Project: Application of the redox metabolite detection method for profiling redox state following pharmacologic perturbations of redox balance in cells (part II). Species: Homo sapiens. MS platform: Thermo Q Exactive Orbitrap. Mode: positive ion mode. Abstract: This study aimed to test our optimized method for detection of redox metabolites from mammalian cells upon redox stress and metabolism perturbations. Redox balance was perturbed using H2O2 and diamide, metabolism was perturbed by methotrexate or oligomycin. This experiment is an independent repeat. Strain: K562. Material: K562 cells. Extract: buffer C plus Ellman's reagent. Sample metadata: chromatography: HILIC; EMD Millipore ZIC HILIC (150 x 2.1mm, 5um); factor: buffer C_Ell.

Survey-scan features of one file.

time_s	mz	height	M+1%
441	378.139	1.9e5	-
441	97.991	1.8e5	-
441	109.076	1.4e5	-
441	219.174	1.4e5	-
443	219.097	6.5e5	-
443	171.090	4.3e5	-
443	126.102	3.7e5	-
443	182.091	3.1e5	-
443	172.120	2.0e5	-
443	381.179	2.0e5	-
443	241.079	1.8e5	-
443	496.145	1.4e5	-
443	210.196	1.2e5	-
445	188.101	9.1e5	-
445	285.057	7.2e5	-
445	174.085	7.0e5	-
445	145.099	5.1e5	-
445	121.065	4.3e5	-
445	183.078	3.1e5	-
445	220.037	2.8e5	-
445	118.065	2.7e5	-
445	170.085	2.5e5	-
445	142.096	2.1e5	-
445	344.133	1.8e5	-
445	107.049	1.6e5	-
445	301.031	1.4e5	-
445	214.099	1.1e5	-
445	95.049	1.1e5	-
445	250.188	9.1e4	-
445	446.069	9.0e4	-
445	170.082	7.6e4	-
448	263.075	6.4e5	-
448	277.088	3.5e5	-
448	175.057	3.4e5	-
448	91.054	2.4e5	-
448	191.105	2.3e5	-
448	171.074	2.0e5	-
448	137.060	1.8e5	-
448	130.067	1.7e5	-
448	245.065	1.6e5	-
448	440.053	1.3e5	-
448	252.048	1.3e5	-
448	429.100	1.3e5	-
448	248.016	1.3e5	-
448	150.076	1.2e5	-
448	198.076	1.0e5	-
448	127.076	9.4e4	-
448	156.987	8.8e4	-
448	445.164	8.8e4	-
448	130.061	7.8e4	-
448	136.081	7.2e4	-
450	193.094	2.9e5	-
450	308.133	1.6e5	-
450	123.040	1.5e5	-
450	139.123	1.3e5	-
450	252.997	1.2e5	-
450	576.409	1.0e5	-
450	260.196	8.5e4	-
450	353.120	7.5e4	-
452	150.058	1.2e5	-
452	451.006	9.8e4	-
452	209.068	9.2e4	-
452	372.065	8.7e4	-
452	128.070	8.3e4	-
452	582.271	8.0e4	-
452	163.075	7.6e4	-
452	230.006	6.6e4	-
454	189.087	3.0e5	-
454	161.092	1.9e5	-
454	166.086	1.4e5	-
454	235.128	1.2e5	-
454	746.603	1.2e5	-
454	188.175	9.1e4	-
454	440.942	8.7e4	-
454	133.061	8.0e4	-
454	330.008	7.9e4	-
454	83.060	6.1e4	-
454	184.073	5.8e4	-
454	611.182	5.6e4	-
454	177.091	5.3e4	-
454	215.223	4.8e4	-
456	276.143	3.1e5	-
456	233.063	3.0e5	-
456	428.274	1.3e5	-
456	448.362	1.3e5	-
456	224.058	1.2e5	-
456	285.091	1.1e5	-
456	325.143	9.2e4	-
456	399.249	9.0e4	-
456	120.081	8.9e4	-
456	123.092	8.9e4	-
456	450.022	8.2e4	-
456	160.043	7.0e4	-
456	145.170	6.9e4	-
456	152.056	6.0e4	-
458	162.105	1.0e6	-
458	162.103	4.9e5	-
458	162.099	2.2e5	-
458	162.101	2.1e5	-
458	307.064	1.9e5	-
458	146.980	1.6e5	-
458	417.209	1.5e5	-
458	128.953	1.3e5	-
458	205.086	1.2e5	-
458	102.091	1.1e5	-
458	153.041	1.1e5	-
458	464.373	1.0e5	-
458	195.101	9.4e4	-
458	300.201	7.6e4	-
458	98.984	5.3e4	-
461	144.102	8.8e5	-
461	163.109	5.4e5	-
461	161.832	9.3e4	-
461	177.113	8.8e4	-
461	162.395	8.2e4	-
461	172.152	7.7e4	-
461	126.055	7.0e4	-
463	405.569	2.4e5	49
463	279.101	2.2e5	-
463	854.094	1.9e5	-
463	162.057	1.8e5	-
463	285.082	1.2e5	-
463	371.112	1.0e5	-
463	537.165	8.4e4	-
463	876.075	7.2e4	-
463	252.009	5.8e4	-
465	832.113	3.3e5	23
465	134.081	1.4e5	-
465	240.095	1.2e5	-
465	532.084	9.2e4	-
465	576.410	8.1e4	-
465	218.113	6.4e4	-
465	90.013	5.3e4	-
467	236.014	5.8e5	-
467	392.192	1.8e5	-
467	407.110	1.4e5	-
467	251.075	1.1e5	-
467	225.098	8.1e4	-
467	173.056	7.7e4	-
467	488.357	6.3e4	-
467	169.133	5.5e4	-
469	277.089	6.6e5	10
469	230.186	5.9e5	13
469	213.063	3.1e5	-
469	596.216	1.3e5	-
469	221.113	1.1e5	-
469	233.046	1.1e5	-
469	129.066	1.1e5	-
469	325.143	9.6e4	-
469	252.107	7.8e4	-
469	762.590	7.2e4	-
469	157.097	7.0e4	-
469	353.120	7.0e4	-
469	220.118	6.1e4	-
469	160.097	5.9e4	-
469	265.179	5.2e4	-
471	156.102	8.6e5	9
471	145.049	6.6e5	-
471	213.123	4.7e5	-
471	391.101	4.5e5	16
471	219.026	4.3e5	-
471	274.187	3.7e5	-
471	261.120	3.0e5	-
471	220.071	1.8e5	-
471	89.034	1.7e5	-
471	112.076	1.6e5	-
471	163.060	1.4e5	-
471	386.146	1.3e5	-
471	147.162	1.3e5	-
471	390.105	1.2e5	-
471	590.123	1.1e5	-
471	130.142	1.0e5	-
471	414.177	9.4e4	-
471	226.025	9.4e4	-
471	100.112	9.0e4	-
471	215.035	8.7e4	-
471	212.084	7.9e4	-
471	256.081	7.9e4	-
471	146.159	7.4e4	-
471	450.022	6.7e4	-
471	440.267	6.5e4	-
471	532.439	5.3e4	-
471	446.070	5.2e4	-
471	782.566	5.1e4	-
471	168.065	4.5e4	-
474	202.082	1.0e6	9
474	249.108	8.0e5	9
474	147.022	4.9e5	-
474	241.129	4.2e5	-
474	127.039	3.2e5	-
474	413.083	1.3e5	-
474	236.072	1.2e5	-
474	222.097	1.2e5	-
474	414.140	1.1e5	-
474	143.081	1.0e5	-
474	328.105	8.8e4	-
474	399.080	7.9e4	-
474	407.075	7.7e4	-
474	394.082	6.4e4	-
474	284.135	6.4e4	-
